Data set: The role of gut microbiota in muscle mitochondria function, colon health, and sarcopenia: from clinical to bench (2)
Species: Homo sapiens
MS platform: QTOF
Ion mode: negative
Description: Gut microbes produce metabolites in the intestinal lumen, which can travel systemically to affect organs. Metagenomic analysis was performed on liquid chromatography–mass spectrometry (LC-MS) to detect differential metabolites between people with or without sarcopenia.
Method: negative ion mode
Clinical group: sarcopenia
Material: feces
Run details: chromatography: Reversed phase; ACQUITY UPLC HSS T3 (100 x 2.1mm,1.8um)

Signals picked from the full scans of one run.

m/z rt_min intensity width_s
189.861 7.50 2.7e2 2
553.318 7.51 3.5e2 14
222.830 7.51 2.7e2 3
529.866 7.51 2.7e2 2
499.916 7.52 3.3e2 20
471.241 7.53 3.4e2 9
193.816 7.53 3.2e2 13
781.558 7.53 2.8e2 2
556.345 7.53 2.6e2 3
449.242 7.54 1.0e3 4
573.194 7.54 6.2e2 4
516.148 7.54 5.6e2 3
539.244 7.54 4.7e2 2
556.119 7.54 4.4e2 2
473.287 7.55 1.0e3 4
805.558 7.55 5.8e2 2
511.233 7.55 5.4e2 9
555.222 7.55 5.2e2 3
451.239 7.55 4.9e2 2
549.273 7.55 4.0e2 8
518.147 7.55 3.8e2 3
621.470 7.55 2.9e2 2
211.134 7.56 3.8e2 3
241.180 7.57 4.4e2 27
434.265 7.58 1.2e3 3
436.336 7.58 1.1e3 4
488.236 7.58 8.3e2 3
499.326 7.58 4.8e2 2
211.946 7.59 9.8e2 4
395.279 7.59 3.9e2 2
195.139 7.60 5.5e2 3
185.154 7.60 3.7e2 9
364.937 7.60 3.5e2 3
487.341 7.60 3.2e2 2
493.351 7.61 6.0e2 2
169.159 7.62 7.1e2 43
469.308 7.62 5.6e2 2
511.273 7.62 4.7e2 8
509.219 7.62 9.8e2 5
243.790 7.62 6.4e2 8
571.179 7.63 1.0e3 5
556.347 7.63 3.4e2 4
881.489 7.63 3.4e2 2
467.277 7.63 3.1e2 3
227.201 7.64 1.1e3 3
218.876 7.64 1.1e3 17
475.249 7.64 1.1e3 5
170.888 7.64 9.3e2 16
983.990 7.64 4.1e2 70
524.169 7.64 4.0e2 2
554.105 7.64 4.0e2 4
141.868 7.64 3.9e2 5
224.826 7.64 3.5e2 5
550.110 7.65 1.2e3 4
487.199 7.65 1.1e3 2
493.293 7.65 5.4e2 15
817.499 7.65 4.4e2 2
537.228 7.65 4.1e2 5
189.861 7.65 3.6e2 5
513.286 7.66 5.6e2 11
117.020 7.66 5.0e2 34
145.865 7.66 4.9e2 32
574.171 7.67 1.0e3 3
172.884 7.67 6.7e2 12
132.900 7.67 5.5e2 5
880.485 7.67 5.3e2 4
573.174 7.67 4.2e2 4
222.829 7.67 3.8e2 13
241.793 7.67 8.6e2 8
277.769 7.67 4.1e2 6
137.892 7.67 4.0e2 9
279.767 7.67 3.6e2 6
97.931 7.67 3.2e2 4
485.256 7.68 1.1e3 6
553.206 7.68 5.4e2 5
487.341 7.68 4.7e2 3
471.240 7.68 4.4e2 5
550.231 7.68 3.8e2 6
865.653 7.69 1.2e3 3
471.271 7.69 8.7e2 5
803.471 7.70 3.6e2 2
215.164 7.70 3.4e2 2
650.865 7.70 3.3e2 5
469.307 7.71 6.9e2 4
195.933 7.71 4.6e2 4
198.907 7.71 3.7e2 6
59.015 7.72 9.7e2 4
538.373 7.72 9.1e2 3
173.013 7.72 3.4e2 2
449.172 7.72 1.2e3 3
211.946 7.72 8.3e2 4
119.947 7.72 4.0e2 16
451.170 7.72 3.9e2 2
201.025 7.73 6.2e2 5
197.963 7.73 3.5e2 31
101.002 7.73 3.4e2 4
171.103 7.73 2.7e2 4
509.257 7.74 6.7e2 6
437.341 7.75 1.2e3 3
499.328 7.75 7.7e2 4
436.245 7.75 6.1e2 3
500.335 7.75 5.2e2 3
472.312 7.75 4.5e2 3
499.916 7.75 3.1e2 4
553.317 7.75 2.9e2 3
293.175 7.76 3.8e2 3
535.212 7.77 4.0e2 5
569.163 7.77 9.3e2 5
141.868 7.77 4.0e2 4
524.172 7.77 3.1e2 4
494.361 7.78 7.4e2 4
176.837 7.78 4.9e2 16
215.165 7.78 4.6e2 5
876.456 7.78 4.5e2 2
556.349 7.78 4.5e2 4
161.914 7.79 1.2e3 4
447.274 7.79 1.1e3 4
572.157 7.79 9.8e2 2
483.287 7.79 9.5e2 4
132.900 7.79 6.0e2 5
510.305 7.79 5.5e2 5
178.834 7.79 5.2e2 18
507.202 7.79 4.7e2 4
552.088 7.79 4.6e2 3
277.770 7.79 4.6e2 27
137.892 7.79 4.3e2 5
511.309 7.79 3.5e2 4
551.303 7.79 3.5e2 7
97.931 7.79 3.4e2 5
835.570 7.80 1.0e3 3
551.191 7.80 7.4e2 4
279.767 7.80 4.8e2 6
527.170 7.80 3.8e2 3
241.217 7.80 3.6e2 3
224.826 7.80 3.5e2 3
485.285 7.80 3.5e2 3
483.240 7.81 1.2e3 5
469.256 7.82 9.8e2 6
770.861 7.82 3.0e2 14
211.000 7.82 3.2e2 4
398.213 7.83 3.9e2 2
191.858 7.83 3.5e2 21
197.764 7.83 2.8e2 4
201.113 7.84 5.8e2 3
650.866 7.85 2.7e2 10
172.142 7.86 2.9e2 4
471.271 7.87 5.2e2 4
474.246 7.87 4.9e2 4
779.543 7.87 4.3e2 2
447.226 7.87 3.5e2 2
552.107 7.87 3.1e2 2
550.107 7.87 3.4e2 2
270.974 7.87 3.4e2 6
417.264 7.88 4.8e2 2
497.292 7.89 8.2e2 10
98.957 7.89 3.4e2 3
221.842 7.90 7.3e2 28
433.259 7.90 6.0e2 2
281.248 7.90 5.0e2 28
445.294 7.91 5.0e2 3
173.012 7.91 3.3e2 9
259.816 7.92 4.6e2 28
345.209 7.92 3.9e2 2
194.928 7.92 3.6e2 11
255.197 7.92 2.6e2 7
195.933 7.93 6.4e2 24
223.207 7.93 4.6e2 3
449.289 7.93 4.0e2 3
160.935 7.93 3.7e2 23
309.207 7.94 6.5e2 4
553.318 7.94 4.1e2 9
143.991 7.94 2.8e2 4
515.303 7.95 1.2e3 7
98.956 7.96 2.8e2 2
141.017 7.97 1.1e3 28
240.924 7.97 3.4e2 10
189.861 7.97 3.2e2 17
523.238 7.99 1.1e3 7
877.529 7.99 9.8e2 2
496.219 7.99 5.2e2 6
520.264 7.99 4.4e2 3
102.924 7.99 3.9e2 19
536.229 7.99 3.9e2 3
270.974 8.00 3.2e2 6
450.262 8.01 1.2e3 3
509.338 8.01 5.7e2 3
533.383 8.02 1.0e3 3
391.283 8.02 3.3e2 3
178.834 8.02 3.9e2 6
216.855 8.02 2.3e2 3
192.958 8.04 8.6e2 18
199.902 8.04 7.2e2 26
198.907 8.05 5.9e2 9
119.947 8.05 4.0e2 7
143.991 8.05 3.4e2 13
194.956 8.07 3.3e2 4
194.927 8.07 3.7e2 4
222.952 8.08 1.1e3 20
279.767 8.08 3.0e2 15
98.957 8.09 3.0e2 3
